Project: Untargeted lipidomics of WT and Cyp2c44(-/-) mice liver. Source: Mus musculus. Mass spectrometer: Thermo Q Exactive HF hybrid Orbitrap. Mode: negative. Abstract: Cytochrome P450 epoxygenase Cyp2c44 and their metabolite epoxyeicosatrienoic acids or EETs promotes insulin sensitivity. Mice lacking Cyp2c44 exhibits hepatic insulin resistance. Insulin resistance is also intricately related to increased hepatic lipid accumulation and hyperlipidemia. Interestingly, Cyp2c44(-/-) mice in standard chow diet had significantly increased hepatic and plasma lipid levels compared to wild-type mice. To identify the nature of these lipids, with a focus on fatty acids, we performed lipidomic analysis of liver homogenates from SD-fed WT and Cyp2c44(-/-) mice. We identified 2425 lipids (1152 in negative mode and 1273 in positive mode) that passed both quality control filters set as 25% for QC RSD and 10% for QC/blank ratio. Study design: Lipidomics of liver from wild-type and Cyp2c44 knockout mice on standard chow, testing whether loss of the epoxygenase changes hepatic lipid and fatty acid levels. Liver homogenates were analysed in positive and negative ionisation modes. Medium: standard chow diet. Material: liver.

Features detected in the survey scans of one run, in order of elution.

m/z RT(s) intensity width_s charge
701.5004 475 8.2e4 9 -
595.5307 477 7.8e5 6 1
586.4509 477 7.3e5 6 1
752.4880 477 6.9e5 6 -
792.5188 477 5.6e5 6 -
908.5814 477 5.0e5 5 -
697.4174 477 4.1e5 6 -
505.4635 477 3.8e5 6 -
839.5279 477 3.7e5 7 -
548.4091 477 2.7e5 5 -
888.5361 477 1.7e5 11 -
739.5119 477 1.4e5 7 -
669.4948 477 1.2e5 7 -
711.4677 477 1.0e5 11 -
802.5035 478 8.5e5 5 1
818.5551 478 4.7e5 5 -
609.5463 478 3.6e5 6 1
607.4217 478 3.6e5 6 -
662.4644 478 3.5e5 5 -
916.6287 478 3.3e5 6 1
713.4484 478 2.4e5 6 -
832.5568 478 1.3e5 12 -
765.4919 478 1.3e5 12 -
695.5104 478 1.2e5 8 -
732.4622 478 1.0e5 8 -
522.3933 479 7.4e5 4 1
743.4902 479 6.5e5 4 -
830.5559 479 6.3e5 4 -
509.4925 479 5.9e5 7 1
916.5316 479 4.8e5 10 -
892.5315 479 4.8e5 4 1
814.5183 479 4.0e5 4 1
854.5549 479 3.6e5 5 -
828.5370 479 3.3e5 6 1
212.1372 479 2.8e5 6 -
206.1372 479 2.7e5 3 -
661.5773 479 1.9e5 11 1
381.3380 479 1.6e5 8 -
212.1437 479 1.6e5 8 -
854.7239 479 1.4e5 6 -
212.3880 479 1.4e5 7 -
227.1291 479 1.1e5 33 -
915.5594 479 8.1e4 11 -
745.5027 480 8.3e5 7 1
820.5718 480 7.8e5 6 1
604.4614 480 7.4e5 6 -
838.5190 480 3.6e5 10 -
838.5608 480 3.1e5 6 -
776.5257 480 8.3e4 8 -
647.4522 481 5.1e5 5 1
679.5153 481 2.4e5 9 1
581.5497 481 2.1e5 14 1
873.6729 481 1.0e5 7 -
1575.0610 481 8.3e4 5 -
611.4679 482 1.2e6 5 1
575.4317 482 1.2e6 5 1
942.5482 482 9.5e5 5 1
864.5348 482 7.0e5 5 1
218.6409 482 6.2e5 5 -
218.6477 482 4.1e5 3 -
710.4764 482 3.1e5 7 -
862.5217 482 1.3e5 6 -
233.1547 482 9.3e4 10 -
317.2127 482 8.9e4 10 -
828.5772 483 9.5e5 5 1
742.5046 483 7.4e5 5 -
591.5358 483 3.4e5 9 1
764.4860 483 3.2e5 3 -
767.5064 483 2.4e5 5 -
653.4999 483 1.2e5 6 -
928.5692 483 8.5e4 7 -
929.5757 483 8.2e4 10 -
304.2368 483 7.9e4 30 -
812.5469 485 8.3e5 7 1
1590.0549 485 5.6e5 4 1
846.5872 485 4.7e5 9 1
740.4880 485 4.6e5 4 1
630.4770 485 2.2e5 4 -
567.4993 485 1.1e5 9 -
551.5049 486 1.2e6 4 1
635.5619 486 9.3e5 9 1
523.5099 486 7.2e5 6 1
1586.0445 486 7.1e5 3 1
828.4805 486 5.2e5 4 1
869.5189 486 4.6e5 6 1
1540.0409 486 4.6e5 4 1
697.4540 486 3.9e5 4 1
563.5039 486 3.4e5 4 -
727.4645 486 2.9e5 6 -
1564.0388 486 2.6e5 3 1
621.4372 486 2.1e5 6 -
665.6069 486 1.7e5 9 -
591.4659 486 1.6e5 4 -
890.5557 486 1.3e5 6 1
767.6409 486 1.1e5 18 -
559.4721 486 9.4e4 15 -
797.5355 487 1.2e6 6 -
819.5591 487 1.1e6 3 -
794.5055 487 8.9e5 7 -
201.6256 487 7.2e5 4 -
808.5424 487 6.2e5 6 -
201.6316 487 4.6e5 4 -
201.8823 487 2.2e5 4 -
844.5726 487 2.1e5 5 -
879.5935 487 2.0e5 4 -
711.4742 487 1.9e5 9 -
807.6723 487 1.2e5 32 -
675.5937 487 1.0e5 18 -
652.4878 487 1.0e5 6 -
793.6570 487 9.9e4 28 -
677.4638 487 9.2e4 14 -
720.6238 487 8.7e4 25 -
301.2179 487 8.0e4 18 -
761.6683 487 7.8e4 16 -
343.2282 488 6.9e5 8 1
830.5339 488 6.1e5 7 1
1595.0137 488 4.3e5 7 -
1566.0606 488 4.1e5 11 1
721.6347 488 3.5e5 7 1
834.5654 488 2.2e5 7 1
647.5976 488 1.8e5 17 -
293.2126 488 1.2e5 11 -
705.6405 488 1.1e5 17 -
679.6215 488 1.0e5 9 -
519.4783 488 9.6e4 10 -
779.6784 488 9.6e4 15 -
511.4365 488 9.1e4 10 -
689.6098 488 8.0e4 8 -
603.5360 488 7.7e4 10 -
1592.0696 489 8.0e5 3 1
617.5512 489 4.4e5 3 1
918.5467 489 4.3e5 6 1
212.6477 489 3.0e5 3 -
300.9649 489 2.6e5 14 -
928.6302 489 2.0e5 6 -
649.6120 489 1.8e5 17 1
593.5513 489 1.6e5 15 1
763.6446 489 1.2e5 11 -
779.6402 489 9.1e4 11 -
341.2127 489 8.0e4 13 -
747.6503 489 7.8e4 8 -
425.4005 490 9.7e5 8 1
214.3872 490 5.7e5 5 -
214.6314 490 4.5e5 5 -
214.6380 490 3.0e5 4 -
925.5065 490 2.1e5 5 -
579.4998 490 1.2e5 12 -
681.6019 490 1.0e5 23 -
329.2704 490 9.7e4 5 -
823.5517 491 1.2e6 5 -
1580.0914 491 9.3e5 5 1
214.3806 491 9.3e5 6 2
1556.0883 491 4.8e5 7 1
206.1374 491 4.0e5 5 -
220.8844 491 3.8e5 5 -
200.1374 491 3.5e5 7 -
649.5785 491 3.1e5 11 1
868.5297 491 2.3e5 7 -
892.5714 491 2.2e5 4 -
206.3881 491 2.1e5 8 -
221.1353 491 2.0e5 5 -
206.1434 491 1.9e5 9 -
200.1433 491 1.9e5 7 -
220.8912 491 1.8e5 5 -
818.6943 491 1.8e5 11 -
200.3882 491 1.6e5 7 -
877.0448 491 1.5e5 8 -
701.5356 491 1.5e5 5 -
740.5239 491 1.2e5 7 -
615.4624 491 1.0e5 5 -
200.3938 491 9.4e4 8 -
537.5251 491 9.1e4 6 -
221.1418 491 8.9e4 5 -
206.3939 491 7.9e4 7 -
870.5861 493 8.0e5 6 1
794.5335 493 7.9e5 6 -
605.5512 493 7.6e5 11 1
695.4663 493 6.6e5 6 1
813.5270 493 6.4e5 4 1
535.5100 493 4.7e5 6 1
1542.0552 493 4.3e5 8 1
1516.0395 493 3.1e5 6 1
565.5194 493 3.0e5 7 -
319.2286 493 2.3e5 7 -
661.4702 493 2.0e5 6 -
619.4566 493 1.6e5 11 -
1562.0457 493 1.3e5 9 1
695.6182 493 1.2e5 12 -
751.6450 493 1.2e5 15 -
295.2284 494 7.7e5 7 1
206.6410 494 6.8e5 5 -
894.5447 494 6.1e5 5 -
909.5506 494 6.0e5 6 1
1518.0534 494 4.2e5 6 1
623.5612 494 4.0e5 7 1
780.5224 494 3.6e5 5 -
693.6034 494 3.2e5 26 -
677.6078 494 2.7e5 10 1
633.5815 494 1.9e5 6 -
821.6833 494 1.5e5 7 -
735.6517 494 1.5e5 8 -
779.4881 494 1.4e5 7 -
758.5362 494 1.1e5 10 -
709.4535 494 1.0e5 7 -
796.5144 495 1.3e6 5 -
718.4816 495 8.2e5 5 -
789.5264 495 7.9e5 5 -
439.4160 495 5.6e5 7 1
663.5939 495 3.5e5 6 1
1531.0678 495 2.7e5 7 -
691.6246 495 1.8e5 6 -
686.4773 495 1.6e5 7 -
707.6193 495 1.4e5 17 -
648.6016 495 1.2e5 16 -
791.6767 495 1.0e5 11 -
621.5818 496 8.6e5 5 1
1568.0723 496 7.0e5 8 1
1588.0610 496 5.5e5 3 1
747.5135 496 3.6e5 7 -
637.5771 496 3.6e5 6 1
585.3292 496 3.2e5 3 -
1554.0641 496 2.3e5 8 -
805.5223 496 1.7e5 3 -
703.6253 496 1.5e5 18 -
840.5330 497 6.7e5 8 1
918.5482 497 6.7e5 7 -
843.5375 497 1.1e5 9 -
212.6412 498 9.8e5 8 -
212.7694 498 1.3e5 5 -
212.6477 499 6.3e5 8 -
212.8919 499 5.0e5 10 -
212.8984 499 3.2e5 6 -
1542.0530 499 3.2e5 5 1
1552.0667 499 1.1e5 7 -
771.5188 501 1.2e6 5 1
733.5511 501 1.1e6 5 1
549.5256 501 1.1e6 6 1
579.5357 501 1.0e6 5 1
902.5929 501 7.8e5 5 1
850.6377 501 6.9e5 6 1
719.4660 501 4.2e5 6 1
602.4820 501 4.0e5 5 -
824.5463 501 3.8e5 5 -
1594.1051 501 3.8e5 4 1
758.4986 501 2.8e5 6 1
798.5344 501 2.6e5 5 1
868.5492 501 1.4e5 4 -
866.5479 501 9.0e4 6 -
219.1514 501 7.9e4 6 -
838.5609 502 8.1e5 4 1
832.5149 502 7.0e5 6 -
677.6084 502 6.3e5 5 1
897.5491 502 6.2e5 4 -
869.5550 502 6.0e5 5 -
836.5825 502 4.7e5 5 -
886.5527 502 4.3e5 5 -
782.5350 502 3.7e5 6 -
621.5817 502 2.8e5 4 -
744.4988 502 2.6e5 4 -
810.5671 502 2.4e5 6 -
920.5603 502 2.2e5 5 -
663.5938 502 2.1e5 5 1
785.5178 502 1.8e5 4 -
453.4319 502 1.8e5 5 -
765.5748 502 1.4e5 7 -
720.4994 502 1.4e5 5 -
719.6563 502 1.3e5 3 -
300.9598 502 1.2e5 10 -
651.5919 502 1.2e5 12 -
665.6079 502 9.3e4 8 -
894.5473 503 7.6e5 6 1
776.5214 503 4.6e5 5 -
766.5365 503 3.0e5 5 -
213.1437 503 3.0e5 9 -
563.5411 503 2.7e5 5 -
213.3956 503 1.5e5 6 -
213.1501 503 1.4e5 10 -
818.5356 504 1.3e6 6 1
206.6413 504 1.2e6 6 -
206.8919 504 5.8e5 6 -
206.6475 504 5.8e5 6 2
206.8981 504 2.8e5 6 -
796.5134 505 4.8e5 6 1
300.9639 505 3.0e5 10 -
832.5512 505 2.5e5 6 -
733.5007 505 7.6e4 5 -
1552.0373 506 7.0e5 4 1
1584.1234 506 6.5e5 5 1
750.5318 506 6.2e5 5 1
1494.0555 506 4.6e5 4 1
763.4307 506 2.7e5 5 -
763.5755 506 2.0e5 5 -
649.6138 506 1.9e5 4 -
876.5025 506 1.5e5 7 -
860.5797 506 1.0e5 7 -
929.6127 506 1.0e5 6 -
1599.0467 508 4.9e5 4 -
208.6331 508 3.0e5 4 -
763.4466 508 2.0e5 8 -
794.5358 509 1.0e6 5 1
200.6412 509 8.0e5 7 2
792.5319 509 5.1e5 7 -
796.9423 509 5.0e5 5 -
200.6472 509 4.6e5 7 -
808.2394 509 4.6e5 5 -
200.8919 509 3.8e5 7 -
870.5487 509 3.8e5 10 -
1505.1333 509 3.5e5 5 1
797.9355 509 2.4e5 5 -
862.5961 509 1.1e5 6 1
580.4944 510 9.6e5 5 1
221.3952 511 4.2e5 7 -
802.7016 511 1.6e5 6 -
762.9140 511 1.3e5 9 -
221.3883 512 6.7e5 7 -
879.0394 512 4.3e5 7 -
892.1348 512 3.9e5 7 -
221.6390 512 3.6e5 7 -
1554.0489 512 2.9e5 4 1
880.0304 512 2.3e5 7 -
221.6459 512 2.1e5 6 -
770.5348 512 1.7e5 6 -
762.6376 512 1.1e5 8 -
1528.0372 513 1.1e6 6 1
1504.0362 513 1.1e6 3 1
1496.0714 513 9.7e5 5 1
1502.0238 513 8.1e5 3 -
720.4981 513 2.9e5 5 -
1578.0608 513 1.6e5 5 -
649.6133 513 1.4e5 10 -
726.5088 513 1.1e5 5 -
837.5845 513 1.0e5 8 -
1572.1017 515 1.1e6 4 1
904.6072 515 7.8e5 6 1
1478.0245 515 4.6e5 7 -
1596.1028 515 4.0e5 3 1
202.6333 515 2.4e5 6 -
1512.0398 515 2.1e5 3 -
661.6142 515 1.8e5 7 -
202.6392 515 1.6e5 6 -
663.6294 515 1.4e5 7 -
202.8843 515 1.2e5 4 -
1598.1182 516 7.3e5 6 1
219.6489 516 5.8e5 6 2
688.4934 516 4.7e5 6 1
219.6557 516 3.5e5 4 2
219.8996 516 3.1e5 4 -
1454.0264 516 2.8e5 3 -
946.5798 516 2.3e5 4 1
219.9064 516 2.1e5 4 -
812.5818 517 1.1e6 6 1
760.5150 517 9.5e5 4 -
796.5536 517 4.6e5 3 1
873.5488 517 3.0e5 4 -
930.6254 517 2.5e5 6 -
869.5688 517 1.7e5 4 -
283.1917 517 8.6e4 6 -
1456.0400 518 1.1e6 3 1
824.5459 518 1.1e6 6 -
621.5822 518 1.0e6 5 1
1480.0392 518 7.4e5 4 1
221.8921 518 6.5e5 5 -
808.5492 518 4.3e5 5 -
1506.0509 518 3.9e5 8 1
221.8990 518 3.9e5 5 -
222.1430 518 3.3e5 5 -
906.6215 518 2.5e5 7 1
1512.1042 518 2.5e5 6 -
300.9685 518 2.3e5 6 -
1536.1023 518 2.2e5 6 -
866.5929 518 2.0e5 8 1
1484.0669 518 1.9e5 4 -
734.5122 518 1.3e5 7 -
874.6020 518 1.0e5 5 -
607.5691 518 9.9e4 6 -
1473.0745 518 8.2e4 6 -
603.4621 518 8.1e4 5 -
1524.1022 519 8.8e5 4 1
842.5939 519 8.7e5 4 1
719.6574 519 3.1e5 6 -
846.5670 519 2.4e5 4 -
481.4626 519 2.0e5 8 -
600.5220 519 2.0e5 4 -
956.6410 519 1.6e5 4 -
705.6432 519 9.7e4 6 -
693.6406 519 9.2e4 7 -
467.4470 519 8.9e4 9 -
223.1341 519 8.4e4 13 -
213.6490 520 8.3e5 4 -
1533.1074 520 6.3e5 7 -
922.5793 520 5.6e5 6 -
213.8997 520 4.4e5 4 -
213.9062 520 2.7e5 4 -
635.5993 520 1.3e5 5 -
689.6452 520 1.2e5 4 -
1508.1083 521 1.4e5 4 1
1538.1402 523 7.2e5 5 1
201.1451 523 5.5e5 6 -
201.1510 523 3.4e5 6 -
1589.1567 523 2.7e5 7 -
